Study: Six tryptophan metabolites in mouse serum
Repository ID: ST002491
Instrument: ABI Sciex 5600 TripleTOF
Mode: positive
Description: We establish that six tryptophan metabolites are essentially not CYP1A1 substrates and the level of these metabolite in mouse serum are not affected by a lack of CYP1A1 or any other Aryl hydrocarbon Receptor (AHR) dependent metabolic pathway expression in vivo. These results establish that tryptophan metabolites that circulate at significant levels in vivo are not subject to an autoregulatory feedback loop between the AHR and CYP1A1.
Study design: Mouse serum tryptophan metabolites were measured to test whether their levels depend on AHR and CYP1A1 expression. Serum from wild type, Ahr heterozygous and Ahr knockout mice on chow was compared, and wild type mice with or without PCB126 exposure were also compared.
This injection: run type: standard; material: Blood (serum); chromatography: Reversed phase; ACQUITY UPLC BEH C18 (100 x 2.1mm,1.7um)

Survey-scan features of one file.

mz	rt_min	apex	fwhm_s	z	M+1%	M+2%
313.9073	1.19	9.8e1	17	-	-	-
300.8756	1.19	9.3e1	29	-	-	-
286.2824	1.19	9.0e1	29	-	-	-
171.0634	1.19	6.9e1	62	-	-	-
213.0717	1.19	5.6e1	29	-	-	-
363.0744	1.19	4.7e1	14	-	-	-
313.1600	1.23	3.8e2	10	-	-	-
467.3244	1.23	3.1e2	10	-	-	-
162.9682	1.23	2.8e2	12	-	-	-
369.1963	1.23	1.9e2	24	-	-	-
249.1865	1.23	1.6e2	17	-	-	-
245.0992	1.23	1.5e2	14	-	-	-
155.0685	1.23	1.5e2	14	-	-	-
85.9408	1.23	1.1e2	12	-	-	-
332.2106	1.23	1.0e2	17	-	-	-
100.9321	1.23	1.0e2	19	-	-	-
130.1591	1.23	7.5e1	50	-	-	-
127.9741	1.23	5.6e1	26	-	-	-
60.0443	1.27	2.7e2	12	-	-	-
453.3061	1.27	8.8e1	50	-	-	-
56.0494	1.27	8.5e1	17	-	-	-
436.3422	1.27	4.6e1	24	-	-	-
158.1538	1.31	5.8e1	26	-	-	-
155.9744	1.31	5.5e1	19	-	-	-
165.0903	1.31	5.3e1	36	-	-	-
343.1748	1.35	1.2e2	19	-	-	-
115.9397	1.35	5.5e1	12	-	-	-
145.0347	1.35	5.0e1	21	-	-	-
151.1116	1.39	7.2e1	14	-	-	-
415.2309	1.43	2.0e2	19	-	-	-
196.9137	1.43	1.3e2	19	-	-	-
98.9843	1.43	1.3e2	33	-	-	-
301.1403	1.43	1.2e2	21	-	-	-
297.0829	1.43	1.1e2	33	-	-	-
235.1686	1.43	8.9e1	59	-	-	-
298.8770	1.43	8.0e1	21	-	-	-
61.0102	1.47	1.5e3	12	-	-	-
62.9898	1.47	1.4e3	10	-	-	-
223.9440	1.47	1.3e3	10	-	-	-
134.9552	1.47	1.0e3	10	-	-	-
65.9934	1.47	7.1e2	7	-	-	-
78.7780	1.47	6.1e2	10	-	-	-
167.9528	1.47	5.9e2	10	-	-	-
179.0171	1.47	5.4e2	10	-	-	-
180.9457	1.47	4.6e2	10	-	-	-
242.9834	1.47	3.9e2	7	-	-	-
149.9427	1.47	3.8e2	7	-	-	-
343.1698	1.47	3.3e2	26	-	-	-
271.1161	1.47	2.8e2	12	-	-	-
219.9473	1.47	2.8e2	7	-	-	-
138.9704	1.47	1.6e2	17	-	-	-
239.2374	1.47	1.4e2	19	-	-	-
177.9488	1.47	1.3e2	19	-	-	-
351.0994	1.47	1.0e2	29	-	-	-
75.0438	1.47	8.5e1	19	-	-	-
162.9730	1.51	1.0e3	12	-	-	-
146.9948	1.51	6.0e2	14	-	-	-
340.8705	1.51	3.3e2	10	-	-	-
176.9495	1.51	1.7e2	10	-	-	-
281.8996	1.51	1.5e2	12	-	-	-
316.1787	1.51	1.4e2	21	-	-	-
330.8444	1.51	1.3e2	43	-	-	-
489.3088	1.55	1.2e2	17	-	-	-
176.9843	1.59	3.0e2	21	-	-	-
459.2604	1.59	2.1e2	10	-	-	-
390.2548	1.59	1.6e2	36	-	-	-
269.1369	1.59	1.5e2	26	-	-	-
135.9272	1.59	5.4e1	36	-	-	-
272.8791	1.63	3.2e2	10	-	-	-
309.2268	1.63	3.1e2	36	-	-	-
293.1972	1.63	2.9e2	17	-	-	-
131.9680	1.63	2.4e2	29	-	-	-
251.1836	1.63	2.3e2	29	-	-	-
95.0155	1.63	1.9e2	17	-	-	-
148.9324	1.63	1.9e2	17	-	-	-
139.1130	1.63	1.2e2	17	-	-	-
115.9391	1.63	1.2e2	10	-	-	-
144.9576	1.63	6.9e1	43	-	-	-
194.1172	1.67	2.4e2	17	-	-	-
62.0235	1.67	7.0e1	12	-	-	-
201.0085	1.70	2.4e2	14	-	-	-
122.9634	1.70	2.0e2	17	-	-	-
374.2264	1.70	1.3e2	14	-	-	-
223.9889	1.70	6.5e1	24	-	-	-
167.9164	1.74	8.2e1	26	-	-	-
68.9938	1.74	7.2e1	17	-	-	-
304.8917	1.78	1.0e2	59	-	-	-
201.0752	1.78	1.0e2	24	-	-	-
226.9115	1.78	9.2e1	21	-	-	-
369.1944	1.78	9.2e1	33	-	-	-
127.9746	1.78	8.2e1	33	-	-	-
130.1588	1.78	7.2e1	21	-	-	-
281.0511	1.78	5.7e1	17	-	-	-
91.0536	1.78	5.5e1	36	-	-	-
83.9966	1.78	5.2e1	19	-	-	-
245.1012	1.78	5.1e1	24	-	-	-
352.2415	1.82	2.5e2	10	-	-	-
445.2747	1.82	2.1e2	19	-	-	-
123.0433	1.82	1.7e2	12	-	-	-
82.9968	1.82	1.7e2	14	-	-	-
67.0213	1.82	1.7e2	29	-	-	-
313.9022	1.82	1.4e2	36	-	-	-
387.1983	1.82	1.3e2	19	-	-	-
179.1031	1.82	1.2e2	12	-	-	-
146.9357	1.82	1.1e2	21	-	-	-
279.1771	1.82	9.3e1	14	-	-	-
185.9231	1.82	7.6e1	17	-	-	-
108.9608	1.82	7.0e1	102	-	-	-
234.0983	1.82	5.1e1	19	-	-	-
525.3668	1.86	8.4e1	29	-	-	-
174.9543	1.86	7.1e1	14	-	-	-
217.8603	1.86	5.3e1	29	-	-	-
414.2708	1.90	6.3e1	10	-	-	-
453.3064	1.98	1.3e2	45	-	-	-
135.9452	1.98	1.0e2	29	-	-	-
343.8382	1.98	8.5e1	24	-	-	-
332.2159	1.98	8.0e1	33	-	-	-
505.3369	1.98	7.7e1	14	-	-	-
257.1000	1.98	7.3e1	21	-	-	-
277.8646	1.98	7.0e1	14	-	-	-
253.1800	1.98	6.7e1	33	-	-	-
121.0638	1.98	6.1e1	26	-	-	-
90.9472	1.98	5.8e1	14	-	-	-
137.0593	1.98	3.6e1	26	-	-	-
131.9293	2.02	5.2e2	214	-	-	-
358.1998	2.02	3.1e2	12	-	-	-
241.8850	2.02	2.0e2	29	-	-	-
301.8522	2.02	1.9e2	14	-	-	-
171.9925	2.02	1.8e2	38	-	-	-
163.0763	2.02	1.6e2	116	-	-	-
55.0111	2.02	1.6e2	26	-	-	-
302.1626	2.02	1.3e2	12	-	-	-
118.9408	2.02	1.3e2	12	-	-	-
426.3111	2.02	1.1e2	12	-	-	-
153.1266	2.02	1.1e2	14	-	-	-
151.1108	2.02	1.1e2	14	-	-	-
196.9134	2.02	9.2e1	7	-	-	-
82.0144	2.02	8.4e1	43	-	-	-
363.0775	2.02	8.3e1	10	-	-	-
356.0697	2.02	8.2e1	19	-	-	-
185.1156	2.02	8.0e1	33	-	-	-
201.8873	2.02	7.7e1	33	-	-	-
121.0276	2.02	6.0e1	19	-	-	-
75.0263	2.02	3.9e1	21	-	-	-
230.8892	2.06	6.8e1	31	-	-	-
374.0990	2.06	5.7e1	24	-	-	-
52.0057	2.06	5.4e1	21	-	-	-
167.0682	2.06	4.9e1	21	-	-	-
286.2818	2.10	8.8e1	24	-	-	-
271.2632	2.10	4.9e1	17	-	-	-
261.1333	2.14	1.5e2	17	-	-	-
393.2974	2.14	1.5e2	29	-	-	-
296.8612	2.14	1.2e2	19	-	-	-
186.9805	2.14	1.1e2	71	-	-	-
193.9252	2.14	9.5e1	17	-	-	-
139.0371	2.14	5.3e1	17	-	-	-
99.9688	2.18	2.9e2	21	-	-	-
295.8524	2.18	1.8e2	19	-	-	-
447.2901	2.18	1.8e2	62	-	-	-
313.1428	2.18	1.8e2	43	-	-	-
382.7912	2.18	1.7e2	10	-	-	-
151.0354	2.18	1.7e2	24	-	-	-
191.9344	2.18	1.6e2	26	-	-	-
274.1693	2.18	1.6e2	12	-	-	-
176.9848	2.18	1.5e2	24	-	-	-
262.8573	2.18	1.5e2	29	-	-	-
253.8363	2.18	1.3e2	40	-	-	-
446.1231	2.18	1.3e2	21	-	-	-
271.1156	2.18	1.1e2	55	-	-	-
287.1464	2.18	1.1e2	17	-	-	-
171.1000	2.18	1.0e2	7	-	-	-
246.8625	2.18	9.8e1	62	-	-	-
419.3166	2.18	9.6e1	24	-	-	-
130.1586	2.18	8.9e1	40	-	-	-
279.1809	2.18	8.7e1	24	-	-	-
134.0802	2.18	8.5e1	14	-	-	-
392.8181	2.18	8.3e1	33	-	-	-
158.1534	2.18	7.9e1	71	-	-	-
171.0626	2.18	7.5e1	43	-	-	-
91.0536	2.18	7.5e1	36	-	-	-
256.0811	2.18	6.7e1	43	-	-	-
109.1013	2.18	6.5e1	14	-	-	-
254.8727	2.18	5.0e1	19	-	-	-
191.9393	2.22	2.4e2	29	-	-	-
327.1746	2.22	2.2e2	14	-	-	-
445.2767	2.22	1.7e2	40	-	-	-
101.9640	2.22	1.5e2	26	-	-	-
352.2367	2.22	1.4e2	17	-	-	-
219.8981	2.22	1.2e2	48	-	-	-
226.9499	2.22	1.1e2	14	-	-	-
132.9318	2.22	1.1e2	14	-	-	-
239.1592	2.22	9.6e1	12	-	-	-
414.2711	2.22	9.3e1	17	-	-	-
290.8900	2.22	8.8e1	31	-	-	-
107.0495	2.22	8.5e1	24	-	-	-
361.2331	2.22	7.9e1	26	-	-	-
80.9451	2.22	6.5e1	26	-	-	-
445.2407	2.26	9.7e1	36	-	-	-
94.9653	2.26	4.5e1	40	-	-	-
155.0679	2.30	1.1e2	12	-	-	-
178.1198	2.30	7.9e1	14	-	-	-
299.1110	2.30	7.6e1	14	-	-	-
177.0886	2.30	4.7e1	26	-	-	-
200.0958	2.30	3.7e1	17	-	-	-
275.8887	2.34	2.8e2	38	-	-	-
111.0092	2.34	2.5e2	19	-	-	-
140.9615	2.34	2.3e2	12	-	-	-
201.0742	2.34	2.2e2	17	-	-	-
475.2843	2.34	1.5e2	19	-	-	-
157.9660	2.34	1.3e2	21	-	-	-
141.9352	2.34	1.2e2	17	-	-	-
99.0423	2.34	1.2e2	33	-	-	-
115.0752	2.34	1.1e2	95	-	-	-
241.0691	2.34	1.1e2	43	-	-	-
505.3320	2.34	1.0e2	19	-	-	-
214.1134	2.34	9.6e1	38	-	-	-
87.0435	2.34	9.6e1	14	-	-	-
276.8923	2.34	9.5e1	14	-	-	-
115.9386	2.34	7.4e1	36	-	-	-
179.0674	2.34	6.1e1	24	-	-	-
53.9388	2.34	5.3e1	38	-	-	-
234.9474	2.34	5.3e1	24	-	-	-
155.0025	2.38	1.9e2	24	-	-	-
275.1623	2.38	1.4e2	38	-	-	-
371.2046	2.38	1.3e2	36	-	-	-
223.0642	2.38	1.2e2	40	-	-	-
253.8399	2.38	1.0e2	14	-	-	-
191.1038	2.38	9.0e1	55	-	-	-
281.0522	2.38	9.0e1	19	-	-	-
179.1044	2.38	8.7e1	38	-	-	-
164.9183	2.38	8.4e1	26	-	-	-
225.9164	2.38	7.0e1	24	-	-	-
216.1285	2.38	6.3e1	55	-	-	-
331.8373	2.38	5.1e1	21	-	-	-
296.8588	2.42	7.8e1	10	-	-	-
330.8476	2.42	6.6e1	19	-	-	-
263.8645	2.42	5.3e1	21	-	-	-
151.1121	2.42	4.0e1	17	-	-	-
483.3513	2.46	9.4e1	26	-	-	-
235.1680	2.46	8.5e1	19	-	-	-
61.0279	2.46	5.7e1	59	-	-	-
373.0997	2.50	2.4e2	55	-	-	-
286.2819	2.50	1.1e2	21	-	-	-
210.9296	2.50	9.1e1	52	-	-	-
398.7615	2.50	7.8e1	19	-	-	-
136.9240	2.50	6.7e1	38	-	-	-
356.0717	2.50	6.2e1	12	-	-	-
279.8651	2.50	4.4e1	19	-	-	-
467.3222	2.54	1.7e2	57	-	-	-
262.8567	2.54	1.3e2	10	-	-	-
195.1009	2.54	1.3e2	19	-	-	-
315.8431	2.54	1.2e2	14	-	-	-
68.9823	2.54	1.2e2	26	-	-	-
253.9091	2.54	1.1e2	14	-	-	-
161.9708	2.54	1.1e2	21	-	-	-
355.1096	2.54	8.6e1	26	-	-	-
437.2739	2.54	8.5e1	14	-	-	-
230.8903	2.54	8.3e1	69	-	-	-
100.9313	2.54	8.3e1	21	-	-	-
245.0787	2.54	7.1e1	40	-	-	-
216.1310	2.54	7.0e1	10	-	-	-
145.0341	2.54	6.3e1	45	-	-	-
114.9865	2.54	6.1e1	12	-	-	-
121.0280	2.54	5.8e1	21	-	-	-
309.2264	2.58	4.0e2	12	-	-	-
343.1733	2.58	3.0e2	67	-	-	-
313.1612	2.58	2.7e2	43	-	-	-
387.2352	2.58	2.5e2	12	-	-	-
332.2144	2.58	1.8e2	40	-	-	-
295.8582	2.58	1.6e2	24	-	-	-
126.9651	2.58	1.5e2	38	-	-	-
281.9031	2.58	1.0e2	17	-	-	-
310.8518	2.58	1.0e2	33	-	-	-
410.2803	2.58	9.4e1	26	-	-	-
374.2258	2.58	9.0e1	19	-	-	-
127.9739	2.58	7.9e1	24	-	-	-
75.0438	2.58	7.4e1	36	-	-	-
214.9148	2.58	7.4e1	36	-	-	-
503.3202	2.58	7.0e1	19	-	-	-
56.0491	2.58	6.4e1	14	-	-	-
172.9769	2.58	6.1e1	19	-	-	-
194.1173	2.62	6.0e2	12	-	-	-
234.0965	2.65	4.3e2	7	-	-	-
256.0800	2.65	3.1e2	10	-	-	-
54.4965	2.65	4.5e1	26	-	-	-
69.0142	2.69	1.1e2	43	-	-	-
307.0879	2.69	8.9e1	14	-	-	-
178.1233	2.73	2.5e2	14	-	-	-
337.2230	2.73	1.6e2	14	-	-	-
269.1374	2.73	1.5e2	17	-	-	-
156.0422	2.73	1.5e2	43	-	-	-
251.1873	2.73	1.3e2	29	-	-	-
219.1753	2.73	9.0e1	55	-	-	-
208.1337	2.73	8.8e1	17	-	-	-
287.1436	2.73	8.6e1	26	-	-	-
386.1529	2.73	6.5e1	14	-	-	-
173.0784	2.77	1.6e3	7	-	-	-
122.9637	2.77	5.6e2	36	-	-	-
227.0895	2.77	4.1e2	12	-	-	-
447.2931	2.77	3.7e2	14	-	-	-
296.8588	2.77	3.5e2	10	-	-	-
261.1303	2.77	1.8e2	29	-	-	-
227.0647	2.77	1.4e2	17	-	-	-
122.0965	2.77	1.2e2	19	-	-	-
297.0836	2.77	1.2e2	38	-	-	-
213.0743	2.77	1.2e2	36	-	-	-
269.0752	2.77	1.1e2	29	-	-	-
81.9369	2.77	1.1e2	36	-	-	-
144.9839	2.77	8.8e1	24	-	-	-
288.9227	2.77	8.7e1	26	-	-	-
177.9473	2.77	6.0e1	26	-	-	-
425.3109	2.81	1.3e2	38	-	-	-
415.2313	2.81	7.3e1	14	-	-	-
272.1568	2.85	5.4e1	17	-	-	-
138.9715	2.89	8.9e1	45	-	-	-
141.9367	2.89	8.1e1	33	-	-	-
281.0523	2.89	8.0e1	26	-	-	-
123.9646	2.89	8.0e1	26	-	-	-
255.8332	2.89	6.4e1	17	-	-	-
289.1251	2.89	6.0e1	24	-	-	-
389.2529	2.93	4.5e2	10	-	-	-
185.0785	2.93	3.2e2	12	-	-	-
68.9933	2.93	2.9e2	31	-	-	-
154.9669	2.93	2.4e2	19	-	-	-
161.0952	2.93	2.2e2	12	-	-	-
336.1301	2.93	2.1e2	10	-	-	-
148.9334	2.93	2.1e2	12	-	-	-
429.2439	2.93	1.9e2	14	-	-	-
313.9069	2.93	1.8e2	24	-	-	-
82.9964	2.93	1.8e2	33	-	-	-
329.1581	2.93	1.8e2	38	-	-	-
475.2904	2.93	1.7e2	14	-	-	-
135.9465	2.93	1.5e2	14	-	-	-
125.9649	2.93	1.5e2	21	-	-	-
82.0137	2.93	1.4e2	31	-	-	-
83.9965	2.93	1.4e2	29	-	-	-
146.9351	2.93	1.3e2	12	-	-	-
363.0754	2.93	1.3e2	12	-	-	-
216.1284	2.93	1.1e2	24	-	-	-
360.2081	2.93	1.1e2	21	-	-	-
436.3420	2.93	1.1e2	48	-	-	-
115.9631	2.93	1.0e2	40	-	-	-
91.0545	2.93	9.9e1	21	-	-	-
223.9884	2.93	8.7e1	26	-	-	-
255.0587	2.93	8.3e1	26	-	-	-
129.9350	2.93	6.4e1	33	-	-	-
90.5061	2.93	4.9e1	24	-	-	-
189.0435	2.97	1.1e3	7	-	-	-
113.9628	2.97	6.4e2	52	-	-	-
170.9982	2.97	2.5e2	12	-	-	-
56.9645	2.97	1.6e2	38	-	-	-
327.1781	2.97	1.5e2	24	-	-	-
239.2372	2.97	7.7e1	52	-	-	-
148.9763	2.97	5.6e1	21	-	-	-
211.0594	3.01	9.7e1	17	-	-	-
134.0811	3.01	7.9e1	59	-	-	-
67.5221	3.01	4.3e1	21	-	-	-
193.9278	3.05	8.5e1	33	-	-	-
235.1696	3.05	8.5e1	40	-	-	-
151.0360	3.09	1.2e2	38	-	-	-
384.3094	3.09	9.3e1	12	-	-	-
272.1570	3.09	9.3e1	17	-	-	-
183.0615	3.09	8.2e1	17	-	-	-
223.0645	3.09	7.2e1	36	-	-	-
77.9982	3.09	5.9e1	12	-	-	-
94.9651	3.09	4.3e1	29	-	-	-
140.0678	3.13	5.5e2	226	-	-	-
89.9394	3.13	4.3e2	249	-	-	-
128.9703	3.13	2.0e2	48	-	-	-
387.1982	3.13	1.5e2	36	-	-	-
191.1045	3.13	1.2e2	57	-	-	-
274.1711	3.13	1.2e2	52	-	-	-
307.0836	3.13	9.9e1	10	-	-	-
221.1518	3.13	9.7e1	62	-	-	-
368.2770	3.13	8.6e1	24	-	-	-
278.8960	3.13	8.5e1	43	-	-	-
80.9473	3.13	7.3e1	19	-	-	-
132.9658	3.13	6.9e1	17	-	-	-
157.9651	3.13	6.7e1	17	-	-	-
246.8622	3.13	6.5e1	12	-	-	-
158.1549	3.13	6.1e1	24	-	-	-
171.9934	3.17	3.1e2	10	-	-	-
285.2785	3.17	2.9e2	31	-	-	-
393.2996	3.17	2.7e2	17	-	-	-
351.2389	3.17	2.3e2	48	-	-	-
293.1968	3.17	2.0e2	45	-	-	-
371.3172	3.17	1.7e2	12	-	-	-
107.9503	3.17	1.5e2	26	-	-	-
185.1156	3.17	1.4e2	36	-	-	-
374.1007	3.17	1.3e2	26	-	-	-
121.0631	3.17	1.2e2	12	-	-	-
103.9558	3.17	1.0e2	14	-	-	-
385.2208	3.17	8.9e1	71	-	-	-
139.9867	3.17	8.7e1	57	-	-	-
135.9269	3.17	5.3e1	24	-	-	-
118.0858	3.21	5.0e2	535	-	-	-
453.3058	3.21	1.1e2	90	-	-	-
205.0856	3.21	1.0e2	17	-	-	-
185.9864	3.25	4.1e1	10	-	-	-
315.8476	3.29	6.8e1	17	-	-	-
